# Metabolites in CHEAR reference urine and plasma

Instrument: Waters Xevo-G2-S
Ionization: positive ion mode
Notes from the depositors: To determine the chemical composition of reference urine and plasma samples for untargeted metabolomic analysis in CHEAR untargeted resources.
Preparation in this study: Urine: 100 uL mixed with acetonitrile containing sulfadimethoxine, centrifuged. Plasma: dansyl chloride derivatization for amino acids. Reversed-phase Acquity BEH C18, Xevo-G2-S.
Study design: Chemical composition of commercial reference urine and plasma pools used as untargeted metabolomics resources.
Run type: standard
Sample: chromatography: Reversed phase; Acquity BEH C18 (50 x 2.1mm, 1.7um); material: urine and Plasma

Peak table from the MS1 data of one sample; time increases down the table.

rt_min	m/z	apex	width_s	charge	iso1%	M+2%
3.33	167.009	3.3e2	8	-	-	-
3.33	434.796	2.2e2	14	-	-	-
3.33	208.091	1.9e2	7	-	-	-
3.35	184.108	6.6e2	25	-	-	-
3.35	92.966	6.5e2	14	-	-	-
3.35	143.977	5.7e2	9	-	-	-
3.35	432.277	5.2e2	19	-	-	-
3.35	332.903	4.9e2	7	-	-	-
3.35	277.848	4.4e2	10	-	-	-
3.35	190.050	3.9e2	7	-	-	-
3.35	427.843	3.4e2	14	-	-	-
3.35	123.080	3.4e2	23	-	-	-
3.35	138.497	3.3e2	10	-	-	-
3.35	143.960	3.1e2	16	-	-	-
3.35	186.961	2.6e2	7	-	-	-
3.35	184.959	2.0e2	7	-	-	-
3.37	195.990	7.6e2	7	-	-	-
3.37	184.113	6.8e2	21	-	-	-
3.37	224.120	5.2e2	16	-	-	-
3.37	476.302	4.8e2	20	-	-	-
3.37	280.107	4.6e2	12	-	-	-
3.37	178.992	3.7e2	7	-	-	-
3.37	430.409	3.2e2	7	-	-	-
3.37	185.955	3.0e2	5	-	-	-
3.37	384.361	2.8e2	12	-	-	-
3.37	229.134	2.5e2	9	-	-	-
3.37	386.860	2.4e2	8	-	-	-
3.37	286.889	1.6e2	10	-	-	-
3.38	583.595	5.6e2	16	-	-	-
3.38	133.990	5.1e2	8	-	-	-
3.38	179.017	4.5e2	13	-	-	-
3.38	280.916	4.3e2	13	-	-	-
3.38	582.618	3.9e2	7	-	-	-
3.38	310.856	3.5e2	9	-	-	-
3.38	186.988	3.1e2	6	-	-	-
3.38	520.338	2.6e2	5	-	-	-
3.38	178.114	2.6e2	10	-	-	-
3.38	428.861	2.3e2	7	-	-	-
3.38	611.629	2.2e2	14	-	-	-
3.38	480.816	2.1e2	10	-	-	-
